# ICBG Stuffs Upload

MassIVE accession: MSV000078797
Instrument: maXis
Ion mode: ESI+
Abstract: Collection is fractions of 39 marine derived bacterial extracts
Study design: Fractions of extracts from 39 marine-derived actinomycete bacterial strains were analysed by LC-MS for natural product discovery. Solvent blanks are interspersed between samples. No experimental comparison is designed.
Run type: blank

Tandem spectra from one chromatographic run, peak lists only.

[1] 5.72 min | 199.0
n	M/Z	RA
1	79.8	164
2	119.5	156
3	121.0	247
4	132.6	147
5	139.0	381
6	140.0	241
7	141.0	314
8	141.0	147
9	157.0	255
10	159.0	204
11	175.0	1000
12	177.0	402
13	181.0	166
14	184.1	150

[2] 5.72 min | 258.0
n	M/Z	RA
1	116.0	634
2	160.9	538
3	162.9	516
4	187.9	484
5	191.3	688
6	198.9	634
7	199.9	505
8	205.9	473
9	219.0	602
10	234.9	903
11	235.0	484
12	236.9	570
13	252.9	516
14	253.0	1000

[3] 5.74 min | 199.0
n	M/Z	RA
1	57.3	282
2	117.3	337
3	118.9	265
4	121.0	458
5	139.0	470
6	139.5	354
7	141.0	315
8	157.0	668
9	158.0	768
10	159.0	840
11	175.0	1000
12	177.0	751
13	193.0	271
14	194.9	503

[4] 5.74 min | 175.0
n	M/Z	RA
1	89.4	376
2	121.0	376
3	125.0	465
4	134.9	446
5	135.5	614
6	136.9	485
7	137.0	406
8	139.0	525
9	141.0	1000
10	142.0	376
11	142.9	406
12	158.0	406
13	175.0	406
14	175.0	485

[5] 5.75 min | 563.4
n	M/Z	RA
1	232.2	125
2	253.9	128
3	256.9	131
4	256.9	155
5	302.8	143
6	313.1	119
7	369.3	152
8	429.1	155
9	444.8	167
10	447.1	134
11	536.8	125
12	563.3	119
13	563.4	1000
14	563.5	143

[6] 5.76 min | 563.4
n	M/Z	RA
1	100.0	406
2	125.1	359
3	195.1	539
4	209.1	375
5	227.9	414
6	253.9	477
7	429.8	359
8	436.9	398
9	442.9	367
10	480.1	375
11	489.9	445
12	547.7	430
13	550.1	375
14	563.4	1000

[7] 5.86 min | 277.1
n	M/Z	RA
1	47.2	388
2	57.9	372
3	81.5	388
4	104.5	413
5	122.1	405
6	171.0	413
7	180.9	802
8	194.9	372
9	207.9	430
10	216.9	471
11	231.0	496
12	233.1	380
13	235.0	1000
14	238.9	405

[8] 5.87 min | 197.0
n	M/Z	RA
1	55.9	402
2	60.3	385
3	70.9	444
4	82.8	393
5	121.0	632
6	138.9	410
7	139.0	487
8	146.0	419
9	157.0	393
10	158.0	419
11	159.0	427
12	175.0	1000
13	176.0	402
14	177.0	487

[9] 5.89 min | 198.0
n	M/Z	RA
1	45.6	281
2	110.4	297
3	121.0	271
4	121.0	281
5	122.9	328
6	134.9	312
7	139.0	833
8	153.0	276
9	157.0	656
10	158.0	281
11	159.0	266
12	175.0	1000
13	177.0	380
14	194.9	469

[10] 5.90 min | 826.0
n	M/Z	RA
1	204.1	273
2	248.9	367
3	266.9	312
4	287.9	305
5	299.0	430
6	299.9	359
7	357.9	383
8	558.9	281
9	566.9	328
10	583.9	312
11	598.7	297
12	693.9	352
13	813.1	336
14	826.0	1000

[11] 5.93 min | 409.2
n	M/Z	RA
1	83.6	77
2	130.0	93
3	144.0	86
4	186.0	90
5	200.0	93
6	219.0	77
7	236.9	77
8	239.1	96
9	245.0	83
10	259.9	86
11	269.9	86
12	369.8	105
13	370.9	85
14	409.2	1000

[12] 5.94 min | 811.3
n	M/Z	RA
1	140.4	46
2	156.9	47
3	163.9	42
4	214.8	43
5	280.8	46
6	291.1	42
7	315.9	46
8	351.1	38
9	425.1	1000
10	425.3	43
11	425.6	38
12	426.1	271
13	427.1	205
14	428.1	91

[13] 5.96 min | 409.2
n	M/Z	RA
1	72.5	68
2	111.0	72
3	137.7	70
4	143.1	79
5	153.0	75
6	162.6	70
7	171.0	66
8	235.6	77
9	289.1	110
10	310.9	73
11	342.3	68
12	350.7	73
13	363.1	70
14	409.2	1000

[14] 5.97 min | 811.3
n	M/Z	RA
1	132.0	89
2	310.9	87
3	425.1	1000
4	425.3	93
5	426.1	359
6	427.1	175
7	427.2	91
8	427.2	85
9	429.5	87
10	551.9	97
11	570.7	85
12	652.7	91
13	702.9	95
14	728.7	87

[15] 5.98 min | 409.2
n	M/Z	RA
1	121.1	252
2	139.0	223
3	224.9	194
4	262.9	190
5	269.0	322
6	292.9	207
7	297.9	203
8	310.9	227
9	316.9	198
10	340.9	207
11	365.9	198
12	366.4	256
13	409.2	1000
14	409.2	211

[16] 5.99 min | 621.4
n	M/Z	RA
1	240.1	171
2	249.0	150
3	401.9	137
4	409.2	171
5	450.2	145
6	473.3	158
7	485.7	184
8	508.8	239
9	514.8	205
10	526.8	175
11	573.8	145
12	601.0	154
13	612.9	137
14	621.4	1000

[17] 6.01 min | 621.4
n	M/Z	RA
1	131.6	256
2	143.0	268
3	227.1	311
4	242.9	213
5	279.1	213
6	327.3	250
7	424.8	226
8	434.9	238
9	469.2	335
10	489.3	311
11	526.8	287
12	601.1	232
13	621.1	232
14	621.4	1000

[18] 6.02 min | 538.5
n	M/Z	RA
1	176.0	841
2	178.0	746
3	224.9	730
4	228.9	714
5	339.5	873
6	368.5	746
7	376.5	746
8	377.0	810
9	395.5	984
10	428.9	841
11	451.5	1000
12	453.9	984
13	477.2	810
14	519.3	968

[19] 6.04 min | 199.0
n	M/Z	RA
1	54.7	367
2	91.5	299
3	96.7	326
4	108.6	340
5	113.7	326
6	122.9	673
7	134.4	401
8	134.9	286
9	141.0	469
10	157.0	1000
11	157.0	326
12	175.0	1000
13	175.1	361
14	176.0	320

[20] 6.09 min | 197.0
n	M/Z	RA
1	66.6	212
2	73.2	199
3	80.3	203
4	115.0	174
5	123.0	278
6	139.0	212
7	141.0	357
8	157.0	1000
9	157.0	232
10	163.0	216
11	175.0	436
12	175.0	676
13	176.0	199
14	177.0	187

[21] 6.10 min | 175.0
n	M/Z	RA
1	96.0	411
2	113.1	561
3	116.0	495
4	116.1	505
5	125.0	448
6	133.1	486
7	134.9	542
8	138.1	673
9	138.9	794
10	157.0	878
11	158.0	916
12	159.1	430
13	173.0	421
14	175.0	1000

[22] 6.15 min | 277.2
n	M/Z	RA
1	105.3	568
2	120.0	568
3	131.0	600
4	134.9	484
5	161.0	484
6	170.9	463
7	181.9	547
8	184.9	474
9	193.9	631
10	201.9	600
11	209.1	537
12	213.9	558
13	235.0	1000
14	256.0	505

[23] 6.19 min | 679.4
n	M/Z	RA
1	193.1	250
2	236.2	406
3	254.2	352
4	342.9	266
5	423.1	344
6	453.5	289
7	458.9	383
8	486.8	258
9	537.8	320
10	540.7	266
11	614.4	352
12	652.1	273
13	679.1	250
14	679.5	1000

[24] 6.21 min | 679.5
n	M/Z	RA
1	147.0	237
2	214.9	187
3	267.9	198
4	271.0	183
5	307.3	222
6	335.5	148
7	383.7	222
8	463.8	257
9	524.8	156
10	563.8	148
11	567.7	187
12	670.2	152
13	676.0	167
14	679.5	1000

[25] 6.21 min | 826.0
n	M/Z	RA
1	112.5	589
2	148.0	753
3	184.1	493
4	263.9	507
5	317.9	507
6	583.9	658
7	584.9	603
8	621.2	507
9	638.7	548
10	700.7	521
11	728.7	671
12	740.8	548
13	761.3	548
14	826.0	1000

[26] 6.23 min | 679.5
n	M/Z	RA
1	129.0	330
2	277.2	218
3	489.8	285
4	540.9	229
5	542.3	207
6	593.4	212
7	606.1	179
8	607.1	274
9	624.4	291
10	626.8	279
11	644.9	184
12	659.4	190
13	676.9	285
14	679.5	1000

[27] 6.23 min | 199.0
n	M/Z	RA
1	58.2	318
2	63.3	282
3	66.5	276
4	72.0	271
5	106.4	288
6	116.0	282
7	122.9	500
8	138.9	265
9	147.1	276
10	157.0	1000
11	159.0	300
12	175.0	676
13	177.0	306
14	195.0	323

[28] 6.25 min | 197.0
n	M/Z	RA
1	105.0	416
2	112.5	480
3	118.5	552
4	123.0	344
5	139.0	1000
6	141.0	360
7	152.5	328
8	157.0	976
9	163.0	440
10	171.0	400
11	175.0	512
12	177.0	384
13	183.0	424
14	185.4	344

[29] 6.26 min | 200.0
n	M/Z	RA
1	49.6	476
2	89.1	524
3	121.0	457
4	122.9	448
5	138.9	476
6	140.0	552
7	140.9	467
8	141.0	486
9	151.0	486
10	158.0	438
11	159.0	1000
12	175.0	590
13	177.0	514
14	179.0	524

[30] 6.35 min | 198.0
n	M/Z	RA
1	52.8	294
2	61.8	259
3	66.3	259
4	83.5	312
5	119.5	318
6	121.0	388
7	129.4	259
8	138.9	306
9	139.5	335
10	141.0	318
11	157.0	1000
12	158.0	282
13	175.0	935
14	194.0	306

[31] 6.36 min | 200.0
n	M/Z	RA
1	55.9	286
2	63.9	370
3	100.1	312
4	107.4	331
5	114.1	286
6	123.0	292
7	134.9	292
8	139.0	286
9	157.0	565
10	157.0	305
11	159.0	1000
12	172.0	338
13	175.0	929
14	177.0	286

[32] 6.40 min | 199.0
n	M/Z	RA
1	78.5	475
2	98.8	344
3	123.0	443
4	137.0	344
5	139.0	369
6	141.0	467
7	157.0	517
8	163.0	385
9	167.1	361
10	171.0	664
11	173.1	410
12	175.0	1000
13	176.0	369
14	177.0	697

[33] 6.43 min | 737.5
n	M/Z	RA
1	184.1	400
2	196.1	385
3	337.2	285
4	371.8	269
5	417.2	331
6	518.8	292
7	560.4	269
8	595.0	261
9	677.7	292
10	723.6	269
11	728.1	362
12	730.1	508
13	737.5	1000
14	737.6	354

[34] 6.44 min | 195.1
n	M/Z	RA
1	47.4	406
2	48.6	438
3	56.0	508
4	67.2	352
5	83.2	430
6	94.1	430
7	95.1	391
8	97.4	508
9	118.8	406
10	121.0	1000
11	125.8	461
12	136.0	344
13	152.9	344
14	175.0	766

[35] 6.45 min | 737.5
n	M/Z	RA
1	115.1	247
2	133.0	218
3	184.1	253
4	201.4	391
5	277.2	241
6	366.9	264
7	445.8	345
8	506.1	259
9	527.9	247
10	562.0	213
11	593.7	299
12	595.9	213
13	657.4	230
14	737.5	1000

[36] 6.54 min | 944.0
n	M/Z	RA
1	226.9	400
2	268.3	579
3	321.9	821
4	560.7	453
5	634.7	453
6	647.2	368
7	728.8	453
8	744.1	432
9	766.1	505
10	778.2	368
11	793.8	400
12	794.7	411
13	869.6	495
14	944.0	1000

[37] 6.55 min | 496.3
n	M/Z	RA
1	57.6	165
2	65.5	220
3	83.4	178
4	115.9	250
5	125.0	199
6	165.1	186
7	184.0	186
8	184.1	1000
9	185.1	280
10	185.1	186
11	237.1	174
12	300.9	178
13	366.8	165
14	468.8	199

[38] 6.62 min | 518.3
n	M/Z	RA
1	104.1	556
2	105.8	161
3	120.1	190
4	147.0	179
5	261.2	211
6	308.1	190
7	313.3	387
8	359.9	190
9	360.9	168
10	390.9	161
11	411.9	176
12	459.2	1000
13	460.3	215
14	516.8	165

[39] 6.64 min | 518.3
n	M/Z	RA
1	104.1	566
2	143.8	288
3	147.0	443
4	265.1	187
5	313.3	461
6	336.9	192
7	346.3	201
8	366.9	247
9	404.5	192
10	430.8	196
11	432.8	242
12	454.9	192
13	459.2	1000
14	460.3	434

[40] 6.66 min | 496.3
n	M/Z	RA
1	52.1	257
2	57.2	241
3	60.9	257
4	96.7	246
5	104.1	513
6	125.0	449
7	126.0	305
8	142.9	283
9	144.1	251
10	163.0	267
11	184.1	1000
12	229.0	262
13	281.9	262
14	354.9	262

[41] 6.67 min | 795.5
n	M/Z	RA
1	117.1	172
2	161.1	187
3	365.2	157
4	406.8	227
5	431.9	157
6	447.2	197
7	559.7	283
8	601.7	202
9	633.2	157
10	643.7	167
11	654.2	232
12	657.0	192
13	795.5	1000
14	795.7	207

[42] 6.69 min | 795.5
n	M/Z	RA
1	226.9	366
2	309.2	282
3	328.8	282
4	376.2	275
5	461.2	267
6	477.8	305
7	588.8	244
8	589.2	267
9	633.7	290
10	696.7	260
11	714.4	275
12	752.5	252
13	795.5	1000
14	795.6	321

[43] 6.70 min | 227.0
n	M/Z	RA
1	97.1	451
2	101.9	363
3	117.1	510
4	131.8	461
5	155.1	392
6	155.5	480
7	157.0	1000
8	167.0	392
9	175.0	304
10	178.1	412
11	196.9	353
12	208.4	294
13	210.1	510
14	212.9	392

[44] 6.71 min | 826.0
n	M/Z	RA
1	100.9	723
2	104.2	650
3	171.0	530
4	250.9	663
5	260.0	494
6	263.9	614
7	280.9	554
8	455.9	566
9	467.8	711
10	467.9	566
11	620.3	795
12	694.0	663
13	826.0	1000
14	826.0	832

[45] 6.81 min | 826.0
n	M/Z	RA
1	150.1	305
2	220.9	305
3	237.0	435
4	263.9	359
5	335.9	321
6	449.9	397
7	607.7	344
8	610.7	290
9	647.6	313
10	694.0	313
11	727.9	290
12	769.1	321
13	823.5	313
14	826.0	1000

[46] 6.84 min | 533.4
n	M/Z	RA
1	144.0	273
2	275.2	227
3	291.2	238
4	319.2	273
5	339.5	209
6	394.9	256
7	408.9	227
8	451.0	250
9	452.8	215
10	457.3	209
11	517.3	238
12	524.8	262
13	533.3	233
14	533.4	1000

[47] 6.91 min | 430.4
n	M/Z	RA
1	45.7	201
2	65.1	194
3	95.1	191
4	117.0	155
5	125.1	194
6	159.0	191
7	279.7	119
8	280.1	133
9	291.2	183
10	297.2	198
11	311.3	1000
12	312.3	295
13	314.8	144
14	358.8	162

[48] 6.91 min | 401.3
n	M/Z	RA
1	119.1	327
2	141.0	381
3	271.1	257
4	272.9	292
5	283.3	345
6	295.9	327
7	306.9	274
8	312.9	345
9	314.6	327
10	340.4	274
11	340.9	398
12	371.2	310
13	399.2	389
14	401.3	1000

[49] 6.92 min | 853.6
n	M/Z	RA
1	69.6	279
2	173.6	322
3	311.3	271
4	544.4	293
5	552.2	307
6	595.4	300
7	663.9	264
8	696.9	293
9	708.7	271
10	716.7	364
11	808.0	500
12	818.7	343
13	853.6	1000
14	853.7	436

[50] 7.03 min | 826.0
n	M/Z	RA
1	47.4	331
2	55.4	446
3	133.1	322
4	178.0	331
5	253.1	388
6	337.9	380
7	352.2	322
8	421.2	388
9	566.5	331
10	642.7	322
11	755.0	380
12	823.5	314
13	823.6	339
14	826.0	1000

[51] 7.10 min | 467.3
n	M/Z	RA
1	111.1	303
2	137.1	206
3	181.1	226
4	189.2	264
5	194.9	219
6	195.1	277
7	267.0	213
8	277.2	323
9	281.9	226
10	351.2	284
11	368.3	323
12	464.9	219
13	465.2	264
14	467.3	1000

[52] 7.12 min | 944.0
n	M/Z	RA
1	297.2	411
2	382.2	567
3	385.2	411
4	507.2	578
5	557.2	389
6	637.9	600
7	689.1	467
8	722.3	500
9	841.7	433
10	885.2	389
11	901.6	422
12	942.1	378
13	944.0	1000
14	944.0	667

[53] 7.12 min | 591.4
n	M/Z	RA
1	51.9	436
2	130.0	419
3	174.9	376
4	275.2	393
5	304.2	342
6	335.2	342
7	361.2	316
8	447.2	376
9	451.3	385
10	460.3	376
11	486.0	308
12	504.4	308
13	554.3	333
14	591.4	1000

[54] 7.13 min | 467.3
n	M/Z	RA
1	133.1	344
2	151.1	434
3	212.6	535
4	252.1	344
5	273.0	424
6	279.2	323
7	285.8	374
8	335.2	374
9	345.0	414
10	365.1	344
11	450.3	465
12	465.2	354
13	465.3	434
14	467.3	1000

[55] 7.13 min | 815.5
n	M/Z	RA
1	74.7	325
2	103.1	425
3	119.6	408
4	155.1	375
5	157.1	342
6	288.9	383
7	421.2	358
8	476.3	350
9	494.7	342
10	504.4	358
11	572.8	325
12	629.5	325
13	678.6	483
14	815.5	1000

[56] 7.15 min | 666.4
n	M/Z	RA
1	75.1	189
2	97.9	169
3	99.0	157
4	177.1	209
5	184.1	1000
6	203.1	185
7	215.1	169
8	417.8	220
9	516.8	177
10	549.5	197
11	608.4	181
12	611.4	181
13	663.1	213
14	664.2	173

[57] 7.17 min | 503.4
n	M/Z	RA
1	181.0	190
2	211.1	234
3	213.1	201
4	255.0	239
5	261.1	201
6	269.1	212
7	300.9	201
8	323.0	255
9	343.2	239
10	349.2	201
11	411.3	234
12	503.4	1000
13	503.4	239
14	503.4	293

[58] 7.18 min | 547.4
n	M/Z	RA
1	104.1	347
2	179.0	292
3	188.3	333
4	215.0	299
5	232.1	286
6	245.0	449
7	271.2	292
8	286.7	306
9	317.2	306
10	336.2	313
11	439.3	333
12	487.3	646
13	545.3	326
14	547.4	1000

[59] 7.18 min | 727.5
n	M/Z	RA
1	61.6	243
2	135.0	257
3	164.2	238
4	200.0	262
5	211.1	213
6	337.1	292
7	387.3	267
8	449.3	243
9	475.3	213
10	490.8	238
11	505.3	243
12	535.8	267
13	723.5	257
14	727.5	1000

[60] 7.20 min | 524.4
n	M/Z	RA
1	87.2	286
2	102.7	327
3	104.1	432
4	140.4	261
5	144.6	256
6	166.1	281
7	184.1	1000
8	253.9	261
9	255.0	276
10	260.0	322
11	301.1	256
12	312.5	266
13	434.0	296
14	506.4	296
